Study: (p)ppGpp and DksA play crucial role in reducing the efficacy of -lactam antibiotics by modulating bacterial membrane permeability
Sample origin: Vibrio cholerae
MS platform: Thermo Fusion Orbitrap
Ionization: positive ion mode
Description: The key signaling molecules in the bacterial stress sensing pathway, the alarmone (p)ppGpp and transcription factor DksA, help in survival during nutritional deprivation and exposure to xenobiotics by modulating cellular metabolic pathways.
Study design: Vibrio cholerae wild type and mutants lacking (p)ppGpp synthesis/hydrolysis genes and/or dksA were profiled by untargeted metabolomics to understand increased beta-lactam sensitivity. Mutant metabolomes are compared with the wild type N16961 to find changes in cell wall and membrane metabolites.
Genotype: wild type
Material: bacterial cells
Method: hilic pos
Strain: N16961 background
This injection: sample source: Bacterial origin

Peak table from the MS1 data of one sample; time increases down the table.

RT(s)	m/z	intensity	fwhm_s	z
127	416.5566	1.3e4	14	-
127	349.5136	1.3e4	23	-
127	348.5151	1.3e4	23	-
127	368.5459	1.3e4	16	-
127	475.5511	1.2e4	18	-
127	90.0608	1.2e4	18	-
127	469.5599	1.1e4	12	-
127	525.5591	1.1e4	7	-
127	666.0547	1.1e4	16	-
127	720.5357	1.1e4	23	-
127	551.5605	1.0e4	12	-
127	815.0795	9.7e3	14	-
127	711.5685	9.1e3	12	-
128	723.5318	2.8e4	27	-
128	724.5300	2.7e4	27	-
128	883.5400	2.5e4	27	1
128	483.0200	9.7e3	23	-
128	743.9822	9.0e3	23	-
128	617.5254	7.4e3	16	-
128	559.5296	7.2e3	16	-
128	456.5189	6.1e3	18	-
130	262.2377	8.6e4	18	1
130	540.8321	2.1e4	14	-
130	156.9840	1.5e4	34	-
130	490.2333	1.4e4	18	-
130	197.9729	1.1e4	27	-
130	79.0292	6.2e3	11	-
132	246.0973	9.2e4	23	1
132	756.9229	8.8e4	9	-
132	606.3697	8.5e4	12	2
132	584.3566	7.1e4	12	2
132	264.1078	7.1e4	18	-
132	650.3958	6.9e4	12	2
132	562.3435	5.0e4	18	2
132	426.2616	2.9e4	14	-
132	167.0928	2.0e4	11	-
132	297.2174	1.2e4	56	-
132	120.0557	1.0e4	12	-
132	474.2911	7.9e3	18	-
132	188.1281	7.5e3	9	-
132	110.0602	6.3e3	12	-
134	752.9286	8.5e4	9	-
134	777.8522	8.3e4	7	-
134	775.8551	8.2e4	9	-
134	628.3828	7.2e4	14	2
134	773.8578	6.6e4	9	-
134	796.7845	6.3e4	7	-
134	672.4090	6.3e4	14	2
134	758.9198	6.1e4	9	-
134	694.4220	5.5e4	14	2
134	794.7873	5.1e4	11	-
134	779.8492	4.4e4	9	-
134	716.4351	4.3e4	12	2
134	167.0452	4.1e4	7	-
134	750.9317	4.0e4	7	-
134	771.8608	3.3e4	7	-
134	638.8474	2.7e4	12	2
134	212.0778	2.6e4	12	-
134	760.9171	2.6e4	9	-
134	759.8809	2.5e4	7	-
134	349.0546	2.4e4	11	-
134	682.8736	2.3e4	12	2
134	792.7900	2.3e4	7	-
134	594.8213	1.5e4	9	-
134	173.0921	1.2e4	26	-
134	255.2431	7.2e3	20	-
134	480.2806	5.9e3	14	-
136	302.0637	7.9e4	11	-
136	130.0863	5.7e4	11	-
136	798.7817	5.2e4	9	-
136	817.7139	4.3e4	9	-
136	360.2016	4.1e4	11	-
136	819.7111	3.7e4	9	-
136	815.7167	3.6e4	9	-
136	800.7790	3.4e4	9	-
136	235.1190	2.9e4	14	-
136	738.4482	2.9e4	19	2
136	838.6433	2.8e4	11	-
136	840.6405	2.6e4	11	-
136	821.7081	2.3e4	9	-
136	780.8104	2.3e4	7	-
136	836.6459	2.2e4	9	-
136	801.7398	2.1e4	7	-
136	258.1085	2.1e4	12	-
136	782.8075	2.1e4	7	-
136	660.8605	2.0e4	9	2
136	822.6696	1.9e4	9	-
136	820.6724	1.9e4	11	-
136	842.6380	1.8e4	11	-
136	824.6664	1.8e4	11	-
136	778.8135	1.7e4	7	-
136	813.7197	1.7e4	9	-
136	799.7426	1.7e4	12	-
136	154.0863	1.6e4	11	-
136	845.5957	1.5e4	11	-
136	728.4628	1.5e4	26	-
136	286.0898	1.4e4	11	-
136	826.6634	1.3e4	9	-
136	616.8340	1.2e4	12	-
136	834.6496	1.1e4	11	-
136	139.0696	8.0e3	55	-
136	334.3034	6.2e3	51	-
137	178.9508	5.0e4	9	-
137	244.2635	4.9e4	9	-
137	186.8283	4.5e4	16	-
137	861.5699	2.3e4	12	-
137	760.4611	2.2e4	14	2
137	859.5725	2.0e4	14	-
137	704.8866	1.9e4	12	-
137	857.5757	1.8e4	9	-
137	882.4996	1.7e4	11	-
137	726.8994	1.7e4	11	-
137	880.5020	1.6e4	12	-
137	841.6017	1.6e4	9	-
137	843.5986	1.6e4	11	-
137	863.5672	1.5e4	11	-
137	866.5256	1.4e4	12	-
137	864.5278	1.3e4	9	-
137	423.4311	1.3e4	7	-
137	901.4315	1.3e4	11	-
137	887.4546	1.1e4	12	-
137	878.5050	1.1e4	11	-
137	903.4290	1.1e4	7	-
137	298.0970	8.6e3	11	-
137	885.4573	8.3e3	12	-
137	564.3380	8.2e3	19	-
137	748.9130	8.1e3	11	-
137	782.4743	7.9e3	25	2
137	847.5929	7.4e3	12	-
137	256.2635	6.6e3	14	-
137	556.2749	6.4e3	9	-
139	336.6907	9.5e4	12	-
139	302.2075	7.5e4	12	1
139	334.6935	6.2e4	14	-
139	338.6879	6.0e4	14	-
139	246.7841	4.7e4	16	-
139	414.2153	4.6e4	11	-
139	264.7555	4.6e4	14	-
139	394.6493	4.0e4	14	-
139	412.6207	3.9e4	11	-
139	318.7196	3.9e4	16	-
139	125.0364	3.8e4	7	-
139	322.7140	3.7e4	16	-
139	468.5819	3.7e4	12	-
139	470.5793	3.2e4	14	-
139	188.8252	3.1e4	18	-
139	119.0605	2.9e4	9	-
139	434.3127	2.8e4	12	-
139	193.1084	2.8e4	16	-
139	380.3313	2.4e4	7	-
139	111.0554	2.3e4	44	-
139	392.6520	2.3e4	14	-
139	199.9511	2.2e4	7	-
139	414.6181	2.1e4	16	-
139	546.5092	1.9e4	11	-
139	398.6441	1.8e4	12	-
139	258.1700	1.8e4	35	-
139	560.4858	1.7e4	9	-
139	488.5507	1.7e4	11	-
139	340.1634	1.7e4	7	-
139	542.5144	1.6e4	11	-
139	454.6052	1.5e4	14	-
139	143.0816	1.5e4	14	-
139	380.6724	1.2e4	11	-
139	482.5585	1.1e4	11	-
139	439.6398	1.0e4	7	-
139	868.5222	1.0e4	12	-
139	96.0445	9.8e3	16	-
139	618.4445	9.8e3	7	-
139	235.1905	9.2e3	57	-
139	527.6612	9.1e3	11	-
139	99.0806	8.8e3	34	-
139	884.4968	8.7e3	11	-
139	376.6781	8.0e3	9	-
139	445.1202	7.9e3	42	-
139	190.8233	7.6e3	19	-
139	97.0398	6.9e3	19	-
139	101.0962	6.9e3	18	-
139	129.1023	6.1e3	18	-
141	320.7168	5.3e4	16	-
141	188.9021	4.8e4	7	-
141	410.6233	4.4e4	11	-
141	396.6466	3.3e4	14	-
141	484.5558	2.9e4	11	-
141	486.5531	2.6e4	11	-
141	408.6261	2.6e4	12	-
141	161.9952	2.4e4	7	-
141	262.8347	2.3e4	7	-
141	544.5118	1.9e4	11	-
141	216.1594	1.9e4	30	-
141	472.5765	1.8e4	11	-
141	452.6080	1.6e4	12	-
141	437.6424	1.5e4	9	-
141	505.3386	1.4e4	25	-
141	562.4831	1.3e4	7	-
141	558.4890	1.3e4	7	-
141	287.2693	1.2e4	11	-
141	282.2217	1.2e4	81	-
141	266.7531	1.1e4	12	-
141	528.5380	1.1e4	7	-
